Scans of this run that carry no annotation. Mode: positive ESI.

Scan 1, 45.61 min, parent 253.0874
97.1150 5%
99.0977 2%
111.1074 2%
115.0072 2%
119.0528 2%
123.1121 6%
125.1236 2%
137.1672 3%
139.1273 2%
147.1209 2%
149.1123 2%
151.0393 5%
155.1437 5%
165.0341 4%
169.0307 10%
177.1422 3%
189.2090 3%
193.0431 20%
195.0225 63%
197.1479 5%
207.2081 7%
208.0246 2%
209.1219 3%
210.9880 81%
217.1498 22%
225.1448 2%
235.1470 100%
236.1122 6%

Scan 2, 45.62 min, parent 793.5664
124.9367 4%
124.9990 2%
142.9467 3%
146.9815 3%
153.1240 1%
176.9910 6%
184.0720 25%
185.0755 2%
198.9728 100%
216.9833 8%
301.2071 4%
327.2257 3%
327.9947 1%
381.1696 1%
415.2199 1%
437.2004 2%
463.2168 5%
465.2320 8%
466.2319 1%
487.2359 1%
489.2529 2%
509.2004 7%
511.2338 1%
515.2722 6%
537.2503 4%
719.4606 3%
775.4836 2%

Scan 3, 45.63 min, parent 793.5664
184.0440 16%
198.9236 85%
490.3702 9%
509.3662 12%
511.3273 9%
515.3767 13%
517.2937 8%
537.3756 32%
538.4143 8%
539.3330 8%
549.7242 7%
605.5240 10%
606.5963 30%
607.6913 43%
608.6135 100%
611.7228 9%
621.5054 8%
639.5591 16%
652.6594 51%
669.5852 73%
670.6266 15%
719.6376 11%
733.6210 12%
734.5636 9%
757.8107 9%
758.6973 8%
775.5769 43%
776.6246 16%

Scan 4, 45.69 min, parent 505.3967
169.2015 7%
205.1433 6%
223.0879 7%
224.2628 9%
247.2697 7%
281.2539 12%
283.1035 20%
354.1227 7%
381.3337 6%
390.3802 6%
408.4136 9%
411.2679 6%
417.1706 13%
424.3449 7%
442.2877 8%
443.5295 9%
445.3830 9%
447.4210 14%
459.5052 25%
460.4566 100%
461.3210 13%
469.8089 14%
475.4453 10%
486.8273 21%
487.5104 99%
488.4111 29%
489.3444 8%
497.0333 19%

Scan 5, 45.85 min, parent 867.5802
336.3441 6%
367.2821 6%
460.4066 5%
519.2031 6%
542.4475 5%
562.8375 10%
604.6470 33%
623.6149 5%
641.2300 5%
649.5552 6%
677.5193 6%
681.6567 11%
682.5690 100%
683.8839 8%
685.3678 5%
719.6272 5%
756.7334 8%
766.3141 5%
770.5948 8%
780.5723 8%
782.5695 89%
793.6974 6%
807.6641 16%
808.7341 7%
809.6526 16%
831.9204 12%
849.8126 40%
850.7196 12%

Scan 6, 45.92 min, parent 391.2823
113.0645 34%
148.9858 100%
166.9694 20%
261.1417 18%
279.1289 98%
280.1295 2%
289.1741 1%
373.3282 9%

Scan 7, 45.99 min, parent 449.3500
99.1087 22%
141.1241 60%
142.0909 54%
149.0905 4%
150.0644 3%
267.1491 2%
275.2937 2%
289.2112 47%
290.2101 82%
291.1724 100%
307.3160 6%
308.1597 19%
309.2279 29%
311.2545 2%
313.3085 3%
319.3038 2%
361.3582 2%
386.2795 2%
389.4619 9%
391.3478 5%
393.1726 7%
403.3540 3%
404.2686 6%
407.2793 2%
413.3177 5%
431.3738 44%
432.2556 5%
433.2052 20%

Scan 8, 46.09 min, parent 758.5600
184.0085 100%
184.9540 17%
186.0649 4%
221.0370 1%
281.0991 16%
282.0685 1%
341.0759 3%
355.0992 4%
415.1474 1%
429.1678 9%
503.0527 18%
504.2885 5%
573.5680 1%
575.6797 1%
617.5696 2%
698.5576 3%
699.5389 8%
700.6207 1%
715.6344 1%
739.9388 1%
740.7651 4%
741.5946 1%

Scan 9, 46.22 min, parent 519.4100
193.1892 7%
195.0969 5%
253.1525 8%
280.9993 11%
290.1947 6%
313.1541 12%
327.1164 9%
379.3841 7%
383.9922 6%
387.2217 5%
403.2901 8%
420.2822 7%
431.3731 9%
438.4870 5%
445.4002 12%
456.3715 8%
459.2905 13%
460.2744 6%
461.3750 25%
473.2558 12%
474.3668 81%
475.4257 9%
484.5511 6%
493.7155 6%
500.7488 14%
501.4497 100%
502.3723 39%
503.1606 18%

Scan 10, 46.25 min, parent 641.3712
194.9841 100%
195.8405 8%
211.0968 9%
241.1147 7%
313.2536 8%
358.4001 9%
383.2014 15%
456.3272 21%
467.1575 11%
523.5190 8%
525.4536 8%
535.5903 9%
536.6194 11%
547.5936 13%
560.4218 16%
565.1907 9%
577.5243 22%
578.5760 45%
581.5203 9%
583.4991 15%
584.2471 7%
595.4424 15%
596.4585 41%
597.3552 7%
606.5024 14%
622.5736 9%
623.5831 96%
624.6425 20%

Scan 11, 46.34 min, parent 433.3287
83.0656 2%
127.0252 58%
140.0921 1%
141.0649 60%
149.0406 17%
167.0498 2%
208.9883 5%
210.9332 5%
239.0213 3%
275.0354 98%
275.9871 2%
287.9666 5%
289.0835 100%
293.1310 31%
307.1385 25%
318.8188 5%
320.8793 38%
321.9790 4%
322.8705 34%
323.9243 3%
345.0251 3%
370.1660 3%
373.1715 3%
375.2416 2%
377.0353 2%
389.3180 2%
415.3803 13%
416.2675 4%

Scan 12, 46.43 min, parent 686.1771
149.0440 3%
207.0319 2%
221.0835 3%
223.0621 49%
225.0414 17%
239.0935 1%
266.9985 3%
268.9804 1%
281.0495 33%
285.0079 20%
297.0803 5%
299.0600 45%
341.0162 9%
343.0150 2%
355.0677 100%
357.0641 2%
359.0267 15%
360.0258 2%
361.0239 4%
371.0972 4%
373.0780 1%
429.0860 14%

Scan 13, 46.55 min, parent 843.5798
184.0791 8%
199.0184 7%
219.2430 4%
309.1562 4%
518.5251 8%
519.4622 5%
539.4366 4%
583.5691 100%
599.6027 3%
603.4550 14%
641.6224 3%
655.7592 7%
656.9290 11%
657.9338 16%
658.7692 95%
671.6058 4%
700.4025 3%
742.6216 5%
753.5743 3%
756.7002 8%
758.6376 40%
769.7012 3%
778.8376 3%
783.8339 6%
784.7231 5%
798.6831 5%
825.8206 21%
827.4998 4%

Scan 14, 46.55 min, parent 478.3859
95.0849 49%
97.0642 59%
98.9576 32%
100.1118 100%
103.8525 25%
113.0589 47%
123.0475 30%
123.0792 50%
137.1352 26%
149.0222 78%
184.0756 30%
217.0673 31%
261.0510 34%
330.0680 28%
337.8801 31%
360.8386 49%
419.2503 46%
419.8498 92%

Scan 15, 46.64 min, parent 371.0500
106.0942 1%
111.1207 2%
128.9554 12%
133.0330 1%
146.9766 10%
159.0032 1%
160.9531 3%
194.9701 24%
203.1233 2%
223.2160 1%
237.0809 3%
241.1129 15%
259.1480 40%
287.0859 2%
295.0337 11%
296.1697 1%
307.2674 2%
308.1943 1%
311.1003 11%
312.1714 1%
313.0958 1%
325.3078 5%
326.2495 4%
328.9821 100%
330.0355 2%
353.1348 23%
355.0244 76%
355.9531 2%

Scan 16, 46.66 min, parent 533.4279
195.0864 11%
227.2120 10%
253.2347 10%
255.1158 9%
313.1978 9%
377.3377 9%
378.8932 9%
393.4235 11%
403.3220 10%
405.2909 10%
429.1975 8%
434.3502 23%
445.3315 13%
452.3617 9%
457.2924 14%
459.3917 9%
470.5658 12%
473.3110 50%
474.2936 10%
475.3102 28%
487.4998 14%
488.3588 68%
491.5551 15%
497.3641 31%
514.4300 9%
515.4584 100%
516.4362 40%
524.8224 17%

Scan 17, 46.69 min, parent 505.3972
151.0817 7%
209.1823 7%
221.0761 9%
222.2609 8%
283.0594 6%
298.9578 10%
305.2612 9%
349.2541 5%
373.1408 6%
374.1978 5%
375.2980 6%
421.3784 6%
424.3409 8%
442.3061 18%
445.1681 15%
446.1264 6%
447.4398 23%
459.3530 17%
460.3648 72%
461.2965 11%
463.3492 8%
469.5159 24%
473.4613 8%
485.7753 7%
487.5215 100%
488.3942 24%
489.0910 7%
497.1693 10%

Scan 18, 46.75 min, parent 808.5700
184.0210 100%
185.0139 19%
185.9779 7%
520.4296 1%
521.4478 2%
528.3817 1%
591.6677 1%
613.7682 1%
623.5703 13%
625.7889 1%
667.7443 2%
710.6971 1%
721.4960 2%
727.6830 1%
745.5500 1%
748.7427 3%
749.6691 5%
763.7031 1%
789.7760 1%
790.6669 3%

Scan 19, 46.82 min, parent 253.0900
97.0648 4%
109.1241 5%
111.1116 3%
121.0300 3%
123.0321 4%
125.0655 5%
134.9737 3%
137.1405 3%
141.0957 6%
147.0526 3%
153.0581 2%
168.9051 6%
177.0268 3%
179.1105 5%
191.0740 3%
193.1115 14%
195.0121 71%
196.1730 3%
207.2490 15%
208.2554 3%
210.9844 87%
211.8156 5%
217.2069 21%
218.1803 2%
221.1374 4%
225.1468 5%
235.1714 100%
236.0790 5%

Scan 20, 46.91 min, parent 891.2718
423.2695 25%
555.6428 27%
561.9513 29%
606.3007 48%
627.6952 42%
631.6567 33%
659.7157 34%
683.7739 51%
705.7561 43%
706.6261 71%
708.4667 38%
709.6201 26%
738.6312 34%
755.6202 27%
771.5740 28%
775.5481 25%
793.6226 27%
796.2280 28%
801.7152 28%
803.6830 100%
809.7109 38%
816.6896 30%
827.7750 39%
828.4211 30%
830.8638 78%
833.7108 44%
872.9484 72%
873.6881 85%

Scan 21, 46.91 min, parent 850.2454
120.9657 9%
126.8891 5%
145.8095 5%
167.9003 5%
184.0720 11%
206.0276 5%
222.0123 100%
223.0163 17%
294.8004 5%
306.1079 5%
355.0666 8%
466.5436 5%
512.1086 4%
512.1568 4%
520.2422 5%
650.5148 6%
768.5250 6%
790.9011 5%
834.8794 6%

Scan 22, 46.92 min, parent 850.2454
207.0379 2%
221.9710 12%
223.0015 3%
266.9725 6%
280.9944 10%
297.0552 3%
340.9994 7%
355.0625 67%
371.1248 17%
429.0809 17%
445.1095 19%
503.1885 22%
519.2702 6%
577.0699 14%
593.2339 3%
628.6309 2%
649.7234 2%
650.5850 9%
651.6540 4%
665.5919 2%
748.5983 7%
749.6720 3%
790.5717 1%
791.6146 2%
799.2037 3%
813.6564 4%
815.1243 100%
832.7078 3%

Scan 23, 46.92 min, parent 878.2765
223.1169 2%
265.0779 2%
266.9442 9%
280.9930 18%
297.0442 4%
325.0162 2%
341.0578 10%
355.0653 100%
355.9311 2%
371.0618 27%
429.0989 23%
445.0874 26%
503.1566 25%
519.1522 9%
577.0287 14%
593.2159 3%
695.6656 2%
783.3951 2%
791.4197 9%
792.8550 2%
793.5265 2%
799.3016 2%
814.6948 7%
815.3291 44%
818.6748 2%
819.5771 5%
859.9475 2%
860.6223 3%

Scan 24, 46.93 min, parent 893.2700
385.3831 15%
399.1978 18%
533.2690 19%
554.7693 18%
561.0045 21%
576.5538 20%
603.5923 21%
605.7178 30%
608.6378 16%
707.8386 33%
708.7040 51%
727.4575 14%
748.6390 30%
752.5548 27%
753.6737 50%
757.7367 25%
791.7164 15%
795.7300 27%
808.5900 69%
810.6754 14%
819.9368 15%
829.9531 28%
833.8361 32%
834.8400 17%
837.4912 100%
849.8770 14%
874.7999 36%
875.8247 21%

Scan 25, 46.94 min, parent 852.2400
269.0452 6%
281.1104 9%
282.0523 5%
283.0076 5%
341.0500 6%
355.0677 30%
356.0530 22%
357.0688 34%
371.1761 8%
372.2183 4%
373.0519 9%
429.1772 4%
430.1846 5%
431.1428 9%
445.1546 9%
446.1877 8%
447.1153 12%
503.1906 8%
504.2422 12%
505.1835 11%
519.2668 4%
578.1777 6%
579.1592 10%
595.3263 4%
793.6520 10%
815.5491 5%
816.5546 26%
817.2543 100%

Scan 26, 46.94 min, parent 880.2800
223.0794 8%
267.0128 14%
268.0499 8%
281.0081 34%
282.1395 11%
283.0601 12%
355.0292 100%
356.0786 53%
357.0858 71%
371.0496 23%
372.0740 22%
373.1362 17%
429.0954 28%
430.1385 9%
431.1421 30%
445.1981 25%
446.3198 11%
447.1597 20%
503.1440 29%
504.1981 19%
505.1406 37%
520.9639 15%
579.2899 12%
792.6259 13%
793.5085 78%
794.5520 8%
816.2367 13%
817.2167 83%

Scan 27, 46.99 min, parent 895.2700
281.0594 22%
543.8048 25%
557.5474 30%
579.5566 43%
611.2949 28%
629.6309 32%
635.5708 71%
651.6558 35%
700.4727 33%
704.6415 23%
709.4999 53%
710.8669 54%
775.9747 27%
782.5188 60%
796.6080 46%
807.7124 49%
810.6166 100%
813.8206 22%
836.8455 26%
837.6543 74%
838.6377 42%
839.5184 23%
859.7377 46%
860.4382 24%
862.3224 26%
876.6875 44%
877.7715 59%
879.3866 29%

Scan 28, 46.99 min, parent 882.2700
281.1468 21%
283.1120 16%
341.1542 12%
343.0977 14%
355.0533 50%
356.1434 45%
357.1289 82%
358.1648 30%
359.1215 25%
371.2149 15%
373.1422 33%
375.1299 12%
430.2296 13%
431.2117 23%
432.1691 19%
446.2950 11%
447.3079 37%
448.2800 11%
449.1575 15%
504.2078 20%
505.1763 24%
506.2900 15%
507.2216 14%
793.9214 12%
794.6149 58%
795.5977 100%
819.2242 97%
864.6997 11%

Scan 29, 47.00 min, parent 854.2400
281.9196 3%
283.0884 5%
355.0115 12%
356.0983 11%
357.0245 25%
358.0651 8%
358.9661 8%
372.2211 3%
373.1317 4%
374.1824 4%
429.0732 3%
431.0562 6%
432.1018 3%
445.1776 4%
446.1388 6%
447.1066 9%
448.1657 3%
449.1580 4%
505.1577 8%
506.2646 6%
507.1809 5%
579.2784 4%
603.2936 3%
767.4401 4%
794.5853 6%
795.5072 5%
818.0662 12%
819.1597 100%

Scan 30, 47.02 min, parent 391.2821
71.0975 11%
113.0483 32%
148.9662 96%
166.9516 19%
233.1750 1%
260.9594 26%
275.1546 1%
279.0917 100%
279.9428 1%
328.2561 1%
346.2856 2%
373.3413 9%
374.2978 1%

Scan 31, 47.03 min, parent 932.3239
101.1276 4%
184.0680 4%
186.8437 4%
286.9881 100%
287.9899 12%
409.9684 5%
414.0997 5%
438.3521 5%
527.4531 4%
866.7832 5%

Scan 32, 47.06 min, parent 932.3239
287.0008 100%
349.4023 11%
604.5580 10%
620.4868 9%
627.6030 44%
628.8699 15%
668.5958 9%
728.1930 8%
737.8746 8%
744.6226 13%
788.5092 10%
810.7437 9%
813.3213 14%
845.6697 16%
846.3140 13%
847.5543 24%
860.6920 9%
869.8901 11%
870.7775 10%
871.7363 8%
872.6180 31%
874.5150 17%
886.6715 12%
887.3687 10%
896.5834 9%
900.8270 12%
913.7092 13%
914.6050 70%

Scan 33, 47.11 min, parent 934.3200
286.9249 100%
287.9334 22%
629.5902 45%
674.6099 66%
690.5410 18%
728.6438 23%
747.7052 21%
749.5553 24%
752.6431 47%
761.9064 18%
787.6738 19%
794.6570 36%
802.9674 27%
815.5559 42%
817.3373 33%
828.4785 20%
836.7334 19%
846.6316 19%
847.5237 33%
849.5845 43%
872.4955 65%
874.6106 34%
876.5237 68%
898.3734 24%
904.5093 65%
915.6129 35%
916.6110 98%
917.8353 23%

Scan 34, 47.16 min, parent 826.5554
184.0303 28%
222.0290 12%
223.0480 4%
306.1399 10%
341.3968 4%
475.4343 4%
487.3477 5%
627.6257 100%
631.5875 4%
641.7112 61%
685.6699 5%
725.6525 14%
729.8776 4%
739.5861 10%
741.5585 49%
745.7096 6%
755.6896 8%
763.6216 9%
766.7698 9%
767.5914 51%
768.5703 29%
769.8319 5%
780.6982 5%
782.8108 10%
790.8916 6%
807.7050 9%
808.6503 94%
809.6788 12%

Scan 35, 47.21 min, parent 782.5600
184.0369 100%
184.9590 10%
185.9865 2%
520.5235 1%
599.6592 2%
641.5503 9%
722.5774 3%
723.5883 11%
764.6042 2%

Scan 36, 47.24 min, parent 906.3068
100.0394 6%
114.9639 6%
123.9749 6%
130.1436 5%
140.9653 6%
148.0665 6%
149.0444 10%
153.1976 6%
184.0719 100%
221.0830 8%
281.0495 6%
299.0599 9%
299.8927 6%
312.1584 6%
341.0159 9%
359.0269 10%
401.6671 6%
404.0275 5%
444.3118 6%
465.2317 28%
498.7488 6%
513.2328 7%
535.4285 6%
595.3425 6%
726.3994 6%
781.3336 6%
819.4835 37%
821.5309 9%

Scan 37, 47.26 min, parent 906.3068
266.8810 12%
355.1256 20%
429.0751 47%
599.5311 23%
622.1480 19%
627.5431 76%
645.5577 28%
721.6464 33%
743.7308 14%
760.7642 12%
782.5439 17%
789.6501 21%
808.5906 18%
818.5981 22%
819.4661 70%
821.6562 27%
843.7720 16%
844.6902 15%
845.8214 23%
846.7714 39%
847.6904 23%
848.5951 29%
860.6946 11%
868.4421 13%
874.7297 21%
887.6471 76%
888.6797 100%
889.5088 33%

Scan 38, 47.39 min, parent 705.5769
124.9991 3%
184.0721 100%
185.0758 13%
186.0764 10%
187.0799 1%

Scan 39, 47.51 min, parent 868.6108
184.1042 9%
258.0488 39%
324.3660 9%
564.4477 6%
584.2806 15%
611.6301 57%
612.4435 4%
653.6569 11%
661.7043 5%
683.0170 11%
683.6588 100%
725.6467 58%
726.5757 4%
727.7136 5%
767.7346 32%
769.8344 4%
770.7860 12%
780.7965 5%
783.6166 21%
805.5892 10%
808.6870 5%
809.6663 17%
810.7021 18%
824.7482 5%
836.5035 4%
849.7990 10%
850.7113 39%
851.7041 6%

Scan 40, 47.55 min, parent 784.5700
184.0010 100%
184.9969 20%
186.0334 6%
207.9137 2%
504.3994 1%
577.6167 1%
599.6235 1%
601.6438 2%
643.5994 4%
697.5486 2%
724.5419 6%
725.5529 11%
726.6276 29%
741.6556 1%
765.8669 1%
766.7522 5%

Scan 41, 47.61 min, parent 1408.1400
367.1650 1%
685.6201 3%
686.7622 3%
687.6532 2%
703.6450 58%
704.6312 100%
705.6204 58%
717.7107 3%
718.6417 5%
719.6974 2%
886.7218 26%
887.7062 66%
888.6785 57%
889.6145 1%

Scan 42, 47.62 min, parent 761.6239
184.0226 100%
185.0616 11%
186.0601 4%
283.1279 2%
431.1931 1%
482.4076 2%
502.3351 1%
505.1562 1%
506.2994 4%
524.4233 1%
577.5842 92%
578.4935 3%
579.5531 2%
621.5903 65%
622.5361 3%
633.6060 1%
639.6147 2%
664.6309 2%
699.6425 4%
702.6074 2%
703.5790 3%
704.6492 4%
717.7279 2%
719.6117 22%
726.6985 4%
727.9431 2%
744.6108 20%
745.5913 3%

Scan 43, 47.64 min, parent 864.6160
184.1587 8%
402.4549 8%
545.6526 7%
591.4467 10%
607.9277 7%
608.7471 9%
665.6089 48%
666.4564 7%
678.5997 9%
679.5745 54%
725.6185 11%
726.6421 11%
728.6854 8%
763.6243 19%
776.5741 7%
777.5698 14%
779.5985 35%
782.6771 7%
783.7057 13%
793.7386 8%
801.7439 21%
804.6680 20%
805.7264 25%
806.6780 27%
819.8650 10%
828.6661 9%
846.6298 100%
847.7526 19%

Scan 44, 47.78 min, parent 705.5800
124.9992 3%
184.0723 100%
185.0760 26%
186.0767 11%

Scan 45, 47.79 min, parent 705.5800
183.9854 100%
184.9820 32%
185.9665 14%
686.9682 1%
687.6068 18%

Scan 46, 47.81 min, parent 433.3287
98.9837 100%
100.1117 1%
100.9872 1%
109.1004 2%
123.1154 2%
149.0224 34%
167.0348 1%
208.9512 11%
210.9487 16%
239.0002 4%
320.9162 1%
322.9171 2%
406.2496 1%
414.3298 3%
415.3377 2%

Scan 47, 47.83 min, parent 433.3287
85.1064 39%
99.0691 16%
127.0644 66%
141.0576 73%
148.9641 21%
167.0266 2%
208.9442 4%
210.9022 6%
239.0280 3%
275.1236 99%
289.1548 100%
293.1531 35%
307.1991 24%
318.9565 8%
320.9160 63%
322.0350 5%
322.9393 37%
324.1893 2%
345.1472 3%
369.3014 3%
370.3288 5%
373.3656 3%
375.2733 3%
388.2693 5%
397.3038 4%
414.3462 11%
415.3661 29%
416.3405 6%

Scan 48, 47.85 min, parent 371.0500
116.9674 16%
118.9830 2%
159.0139 3%
161.0296 2%
192.8962 3%
195.0347 100%
252.9533 2%
268.9483 8%
285.0080 1%
295.0001 1%
310.9951 10%
329.0056 11%
353.0416 5%
355.0678 2%
362.2574 1%
371.0524 6%

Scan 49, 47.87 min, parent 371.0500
111.0874 2%
129.0930 11%
146.9983 9%
161.0831 2%
195.0139 22%
203.1009 2%
237.1314 2%
241.1226 10%
252.9637 2%
259.1439 32%
259.7778 2%
268.2995 4%
268.9861 4%
283.1659 2%
287.0171 1%
295.0266 12%
295.8548 2%
307.3257 1%
309.2415 1%
311.1261 11%
312.1366 1%
313.1347 2%
325.2153 4%
326.3024 3%
329.0392 100%
353.0484 33%
354.1129 3%
355.1185 57%

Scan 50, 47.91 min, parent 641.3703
131.0318 4%
181.1053 5%
194.9722 100%
283.2884 14%
311.3705 5%
355.3748 38%
363.3526 7%
380.2414 6%
452.4293 5%
456.4059 5%
471.4361 4%
496.4855 7%
527.3414 4%
560.3536 14%
565.1245 8%
569.4956 9%
577.6829 7%
578.6199 27%
581.4143 7%
582.6011 11%
583.4305 15%
585.4381 5%
595.4927 14%
596.7147 17%
605.6433 10%
622.6876 14%
623.5795 47%
624.7215 14%

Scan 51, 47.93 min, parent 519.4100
184.0498 7%
195.1557 6%
206.1586 5%
255.1621 5%
280.3107 7%
280.9824 9%
323.1387 5%
331.1253 4%
375.0397 4%
401.2137 6%
420.2859 8%
438.4659 5%
445.4193 5%
454.9818 5%
456.4143 7%
459.4726 13%
460.3917 11%
461.4580 20%
463.3968 5%
473.8731 10%
474.4948 37%
475.4063 5%
483.4572 7%
484.4559 5%
500.5735 20%
501.5121 100%
502.4959 92%
503.1778 23%

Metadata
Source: Mus musculus
Mass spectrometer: LTQ Orbitrap Velos
Preparation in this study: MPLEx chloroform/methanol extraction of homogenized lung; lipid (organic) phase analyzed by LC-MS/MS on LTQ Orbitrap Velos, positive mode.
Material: lung
Treatment: mock infection (PBS)
Time: 2 days
Method: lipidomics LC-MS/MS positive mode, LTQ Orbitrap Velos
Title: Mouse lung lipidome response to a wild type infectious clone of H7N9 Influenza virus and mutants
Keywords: omics, lipidomics, H7N9
Accession: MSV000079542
